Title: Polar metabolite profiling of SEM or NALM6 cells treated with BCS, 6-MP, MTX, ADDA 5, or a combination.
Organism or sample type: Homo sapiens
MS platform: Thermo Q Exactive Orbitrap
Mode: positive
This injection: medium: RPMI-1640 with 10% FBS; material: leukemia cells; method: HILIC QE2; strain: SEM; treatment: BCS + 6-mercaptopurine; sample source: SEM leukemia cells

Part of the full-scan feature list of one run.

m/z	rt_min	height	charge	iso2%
337.087	10.66	1.5e6	1	-
439.020	10.66	2.5e5	-	-
314.050	10.66	2.5e5	-	-
392.081	10.66	2.0e5	-	-
406.038	10.66	1.6e5	-	-
97.028	10.66	1.3e5	-	-
201.051	10.69	3.8e5	-	-
353.107	10.69	3.1e5	-	-
371.129	10.69	2.8e5	-	-
209.003	10.69	2.4e5	-	-
391.086	10.69	1.5e5	-	-
301.053	10.69	1.4e5	-	-
198.185	10.69	1.3e5	-	-
359.069	10.71	3.8e5	-	-
375.090	10.71	3.6e5	-	-
183.040	10.71	1.7e5	-	-
332.108	10.74	3.8e5	-	-
248.087	10.74	2.0e5	-	-
329.048	10.74	1.9e5	-	-
433.095	10.74	1.5e5	-	-
335.073	10.76	9.9e5	1	-
283.019	10.76	4.0e5	-	-
357.055	10.76	2.3e5	-	-
243.026	10.76	2.3e5	-	-
290.146	10.76	1.7e5	-	-
347.058	10.79	5.5e5	-	-
475.095	10.79	2.2e5	-	-
262.139	10.79	1.3e5	-	-
317.048	10.81	3.0e5	-	-
214.032	10.81	1.8e5	-	-
158.165	10.81	1.3e5	-	-
602.956	10.81	1.3e5	-	-
258.072	10.81	1.2e5	-	-
230.027	10.83	1.3e6	1	-
264.071	10.83	9.8e5	1	-
295.077	10.83	9.6e5	1	-
598.000	10.83	9.4e5	1	12
223.075	10.83	3.2e5	-	-
517.130	10.83	2.6e5	-	-
244.079	10.83	1.7e5	-	-
234.077	10.83	1.6e5	-	-
431.079	10.83	1.4e5	-	-
358.075	10.83	1.3e5	-	-
262.050	10.86	1.1e6	-	-
203.053	10.86	7.1e5	-	-
342.043	10.86	3.7e5	-	-
360.054	10.86	3.7e5	-	-
394.097	10.86	1.8e5	-	-
448.107	10.86	1.5e5	-	-
95.060	10.86	1.4e5	-	-
198.040	10.86	1.2e5	-	-
385.027	10.88	1.5e5	-	-
447.067	10.91	5.8e5	-	-
324.059	10.91	4.7e5	1	-
346.076	10.91	3.4e5	-	-
261.022	10.91	1.6e5	-	-
314.087	10.91	1.4e5	-	-
346.040	10.91	1.4e5	-	-
366.066	10.93	1.1e6	-	-
257.077	10.93	1.1e6	-	-
232.081	10.93	8.1e5	-	-
231.097	10.93	7.6e5	-	-
277.103	10.93	5.9e5	-	-
402.087	10.93	5.9e5	-	-
384.077	10.93	5.7e5	-	-
407.043	10.93	5.6e5	-	-
164.103	10.93	5.0e5	-	-
329.061	10.93	4.9e5	-	-
295.113	10.93	4.7e5	-	-
249.108	10.93	4.3e5	-	-
251.087	10.93	3.3e5	-	-
289.066	10.93	3.2e5	-	-
213.087	10.93	2.8e5	-	-
478.062	10.93	2.3e5	-	-
166.090	10.93	1.9e5	-	-
407.129	10.93	1.4e5	-	-
388.048	10.93	1.4e5	-	-
193.054	10.93	1.4e5	-	-
428.083	10.93	1.2e5	-	-
484.129	10.96	5.7e5	1	-
389.130	10.96	2.4e5	-	-
161.056	10.96	2.3e5	-	-
273.037	10.98	7.9e5	-	-
467.101	10.98	2.0e5	-	-
318.081	11.01	9.3e5	1	-
377.082	11.01	4.6e5	1	-
313.029	11.01	4.5e5	-	-
345.043	11.01	1.9e5	-	-
243.061	11.03	2.5e5	-	-
363.103	11.03	2.2e5	-	-
239.066	11.06	4.9e5	-	-
318.093	11.06	3.4e5	-	-
346.088	11.06	1.5e5	-	-
178.123	11.06	1.2e5	-	-
385.038	11.08	2.6e5	-	-
346.124	11.08	1.3e5	-	-
288.082	11.08	1.3e5	-	-
348.056	11.11	8.5e5	1	-
236.076	11.11	8.3e5	-	-
320.061	11.11	7.4e5	1	-
308.097	11.11	7.1e5	1	-
448.120	11.11	5.3e5	1	-
376.098	11.11	3.3e5	-	-
389.080	11.11	2.8e5	-	-
313.066	11.13	6.2e5	1	-
229.045	11.13	2.9e5	-	-
335.059	11.13	1.9e5	-	-
259.056	11.13	1.5e5	-	-
302.049	11.13	1.4e5	-	-
282.082	11.16	4.2e5	-	-
274.055	11.16	3.7e5	-	-
331.077	11.16	2.9e5	-	-
222.061	11.16	2.9e5	-	-
292.066	11.16	2.8e5	-	-
336.103	11.16	1.6e5	-	-
164.128	11.16	1.3e5	-	-
275.039	11.18	4.2e5	-	-
252.071	11.18	3.7e5	-	-
310.076	11.18	3.4e5	-	-
286.055	11.18	2.6e5	-	-
411.124	11.18	1.6e5	-	-
584.088	11.21	1.2e6	1	6
461.103	11.21	5.5e5	1	-
422.035	11.21	5.5e5	-	-
180.050	11.21	4.0e5	-	-
589.044	11.21	3.5e5	-	-
308.061	11.21	2.4e5	-	-
746.097	11.21	2.2e5	-	-
627.948	11.21	2.2e5	-	-
759.973	11.21	2.0e5	-	-
409.108	11.21	2.0e5	-	-
191.019	11.21	1.4e5	-	-
305.069	11.21	1.4e5	-	-
407.092	11.21	1.2e5	-	-
136.062	11.23	1.5e6	1	-
570.998	11.23	1.2e6	1	17
277.066	11.23	5.0e5	-	-
97.028	11.23	2.5e5	-	-
236.124	11.23	1.6e5	-	-
231.097	11.25	1.4e6	-	-
293.098	11.25	1.2e6	-	-
303.082	11.25	9.0e5	-	-
239.066	11.25	7.7e5	-	-
249.108	11.25	7.1e5	-	-
314.108	11.25	6.7e5	1	-
364.098	11.25	5.8e5	-	-
295.113	11.25	4.6e5	-	-
213.087	11.25	4.0e5	-	-
384.077	11.25	3.9e5	-	-
479.114	11.25	3.9e5	-	-
370.097	11.25	2.9e5	-	-
589.009	11.25	2.3e5	-	-
323.080	11.25	1.8e5	-	-
567.061	11.25	1.7e5	-	-
551.953	11.25	1.7e5	-	-
431.093	11.25	1.5e5	-	-
442.063	11.28	4.7e5	-	-
291.129	11.28	4.1e5	-	-
348.092	11.28	2.5e5	-	-
476.102	11.28	1.8e5	-	-
422.092	11.28	1.7e5	-	-
376.086	11.28	1.6e5	-	-
304.077	11.28	1.2e5	-	-
348.070	11.30	6.8e5	1	-
213.098	11.30	3.7e5	-	-
447.018	11.30	2.4e5	-	-
426.991	11.30	2.2e5	-	-
268.066	11.30	1.8e5	-	-
298.055	11.30	1.8e5	-	-
261.061	11.30	1.7e5	-	-
89.060	11.30	1.4e5	-	-
318.045	11.30	1.4e5	-	-
287.039	11.30	1.3e5	-	-
280.066	11.33	3.7e5	-	-
176.038	11.33	2.4e5	-	-
317.061	11.33	2.3e5	-	-
147.092	11.33	1.2e5	-	-
335.072	11.35	4.5e5	-	-
364.065	11.35	2.6e5	-	-
156.029	11.35	1.4e5	-	-
257.077	11.38	1.5e6	-	-
277.103	11.38	1.3e6	-	-
242.066	11.38	1.3e6	-	-
232.081	11.38	1.2e6	-	-
289.055	11.38	1.1e6	-	-
275.087	11.38	1.1e6	-	-
260.076	11.38	1.1e6	-	-
213.087	11.38	7.6e5	-	-
251.087	11.38	6.9e5	-	-
303.047	11.38	6.1e5	-	-
239.066	11.38	5.2e5	-	-
195.077	11.38	4.6e5	-	-
441.079	11.38	3.6e5	-	-
234.041	11.38	2.0e5	-	-
438.123	11.38	1.9e5	-	-
382.078	11.38	1.8e5	-	-
184.082	11.38	1.7e5	-	-
184.065	11.38	1.7e5	-	-
460.203	11.38	1.3e5	-	-
261.108	11.38	1.3e5	-	-
245.113	11.38	1.3e5	-	-
178.951	11.38	1.3e5	-	-
163.071	11.38	1.2e5	-	-
310.111	11.38	1.2e5	-	-
243.026	11.40	1.4e5	-	-
206.114	11.40	1.3e5	-	-
131.045	11.43	4.9e5	-	-
343.039	11.43	1.7e5	-	-
116.034	11.45	1.0e6	-	-
353.093	11.45	5.3e5	-	-
74.024	11.45	5.2e5	-	-
706.014	11.45	4.3e5	1	21
156.027	11.45	4.2e5	-	-
359.070	11.45	2.8e5	-	-
375.075	11.45	2.4e5	-	-
215.006	11.45	2.0e5	-	-
157.061	11.48	1.7e5	-	-
319.113	11.48	1.5e5	-	-
576.131	11.48	1.4e5	-	-
334.088	11.48	1.3e5	-	-
178.048	11.48	1.3e5	-	-
362.119	11.50	8.0e5	1	-
391.044	11.50	5.5e5	1	-
202.035	11.50	1.2e5	-	-
269.038	11.52	2.5e5	-	-
211.035	11.52	2.0e5	-	-
181.024	11.52	1.7e5	-	-
365.069	11.55	6.6e5	-	-
375.114	11.55	3.6e5	-	-
395.998	11.55	1.8e5	-	-
330.043	11.55	1.3e5	-	-
277.103	11.57	1.4e6	1	-
360.113	11.57	3.0e5	-	-
307.066	11.57	2.8e5	-	-
243.050	11.60	1.7e5	-	-
262.056	11.62	2.0e5	-	-
287.087	11.62	1.8e5	-	-
475.069	11.62	1.5e5	-	-
375.053	11.62	1.2e5	-	-
230.027	11.65	1.4e6	1	-
242.642	11.65	1.2e6	2	-
147.029	11.65	1.0e6	-	-
231.061	11.65	7.9e5	-	-
129.018	11.65	3.6e5	-	-
172.024	11.65	2.7e5	-	-
404.025	11.65	2.4e5	-	-
470.114	11.65	2.3e5	-	-
316.066	11.65	2.3e5	-	-
343.053	11.65	2.2e5	-	-
350.156	11.65	1.9e5	-	-
271.054	11.65	1.5e5	-	-
189.051	11.67	9.8e5	-	-
207.061	11.67	5.3e5	-	-
246.001	11.67	3.6e5	-	-
162.040	11.67	3.1e5	-	-
183.040	11.67	1.6e5	-	-
251.027	11.67	1.4e5	-	-
334.076	11.70	7.6e5	1	-
351.103	11.70	3.6e5	-	-
645.130	11.70	2.0e5	1	-
513.120	11.70	1.5e5	-	-
290.145	11.70	1.3e5	-	-
407.092	11.70	1.3e5	-	-
451.119	11.72	7.5e5	1	-
181.008	11.72	5.5e5	-	-
448.120	11.72	3.2e5	1	-
252.993	11.72	2.6e5	-	-
410.092	11.72	2.2e5	-	-
361.087	11.75	2.5e5	-	-
474.085	11.82	2.6e5	-	-
469.130	11.82	2.2e5	-	-
340.080	11.82	1.6e5	-	-
275.051	11.82	1.6e5	-	-
333.043	11.82	1.5e5	-	-
453.027	11.82	1.4e5	-	-
377.082	11.85	5.3e5	1	-
598.000	11.85	3.5e5	1	-
236.124	11.85	3.5e5	-	-
537.038	11.85	3.0e5	-	-
274.067	11.85	2.4e5	-	-
617.822	11.85	2.3e5	-	-
618.198	11.85	2.2e5	-	-
437.104	11.85	1.9e5	-	-
405.075	11.85	1.4e5	-	-
260.040	11.87	1.3e6	1	-
346.087	11.87	3.8e5	-	-
434.092	11.87	2.0e5	-	-
354.102	11.87	1.5e5	-	-
319.077	11.90	5.9e5	-	-
174.998	11.90	3.4e5	-	-
336.092	11.90	3.0e5	-	-
383.092	11.90	2.9e5	-	-
386.080	11.90	2.8e5	-	-
268.066	11.90	2.3e5	-	-
740.009	11.90	2.2e5	1	-
211.019	11.90	1.8e5	-	-
344.108	11.90	1.8e5	-	-
706.225	11.90	1.8e5	-	-
444.078	11.90	1.6e5	-	-
347.072	11.92	1.4e6	-	-
319.066	11.92	4.5e5	-	-
233.027	11.92	3.6e5	-	-
320.108	11.92	3.2e5	-	-
238.038	11.92	2.9e5	-	-
477.084	11.92	2.7e5	-	-
302.098	11.92	2.6e5	-	-
261.071	11.92	1.7e5	-	-
446.092	11.92	1.5e5	-	-
467.009	11.92	1.5e5	-	-
462.054	11.92	1.4e5	-	-
451.050	11.92	1.4e5	-	-
244.045	11.95	9.3e5	1	-
338.071	11.95	4.9e5	-	-
613.158	11.95	3.5e5	1	-
617.947	11.95	3.0e5	-	-
226.034	11.95	2.8e5	-	-
618.323	11.95	1.8e5	-	-
266.027	11.95	1.4e5	-	-
269.038	11.97	2.9e5	-	-
164.080	11.97	1.6e5	-	-
443.051	12.00	4.6e5	1	-
289.066	12.00	3.8e5	-	-
619.165	12.00	3.5e5	1	-
360.053	12.00	3.2e5	-	-
323.045	12.00	2.6e5	-	-
465.033	12.00	2.4e5	-	-
211.035	12.00	2.1e5	-	-
277.103	12.00	2.0e5	-	-
705.938	12.00	1.7e5	-	-
706.082	12.00	1.5e5	-	-
485.125	12.00	1.4e5	-	-
506.077	12.00	1.3e5	-	-
617.696	12.00	1.3e5	-	-
123.040	12.02	1.3e6	1	17
348.056	12.02	7.0e5	1	-
164.067	12.02	6.6e5	1	17
195.025	12.02	5.9e5	1	16
165.051	12.02	2.7e5	-	-
82.014	12.02	2.0e5	-	-
180.078	12.02	1.6e5	-	-
190.050	12.02	1.6e5	-	-
217.046	12.02	1.5e5	-	-
236.051	12.02	1.4e5	-	-
618.072	12.05	3.1e5	-	-
115.039	12.05	3.1e5	-	-
388.048	12.07	7.7e5	1	-
352.087	12.07	6.8e5	1	-
344.059	12.07	2.9e5	-	-
454.096	12.07	2.7e5	1	-
590.089	12.07	2.0e5	-	-
706.511	12.07	1.5e5	-	-
144.066	12.10	1.4e6	-	-
253.103	12.10	4.1e5	1	-
706.368	12.10	1.7e5	-	-
203.150	12.10	1.3e5	-	-
108.044	12.10	1.3e5	-	-
263.087	12.15	3.0e5	-	-
249.071	12.15	2.8e5	-	-
245.077	12.15	2.6e5	-	-
180.079	12.15	1.3e5	-	-
163.079	12.17	1.2e6	-	-
467.114	12.17	1.6e5	-	-
444.031	12.25	3.9e5	-	-
716.981	12.25	2.6e5	1	19
428.083	12.25	1.7e5	-	-
528.941	12.25	1.4e5	-	-
547.972	12.27	1.2e6	1	15
506.959	12.27	4.0e5	1	-
97.029	12.27	1.8e5	-	-
528.926	12.27	1.4e5	-	-
990.914	12.27	1.3e5	-	-
502.002	12.30	1.4e6	1	4
523.972	12.30	3.3e5	1	-
320.061	12.37	1.1e6	1	-
613.125	12.37	1.0e6	1	-
417.969	12.37	3.0e5	-	-
439.939	12.37	2.0e5	-	-
176.995	12.40	6.5e5	-	-
384.077	12.40	5.8e5	1	-
310.008	12.40	5.1e5	-	-
292.982	12.40	4.9e5	-	-
389.032	12.40	1.8e5	-	-
245.040	12.42	5.2e5	1	-
314.964	12.42	3.3e5	-	-
305.061	12.42	1.6e5	-	-
301.066	12.42	1.6e5	-	-
227.030	12.45	2.6e5	-	-
267.022	12.45	1.3e5	-	-
362.985	12.47	2.7e5	-	-
337.076	12.47	2.4e5	-	-
341.003	12.47	2.0e5	-	-
356.082	12.47	1.5e5	-	-
396.077	12.50	1.3e5	-	-
363.066	12.52	6.4e5	1	-
710.363	12.52	2.3e5	-	-
322.992	12.55	7.4e5	1	-
362.082	12.55	3.5e5	1	-
606.085	12.55	2.6e5	-	-
621.568	12.55	1.6e5	-	-
387.013	12.57	5.1e5	1	-
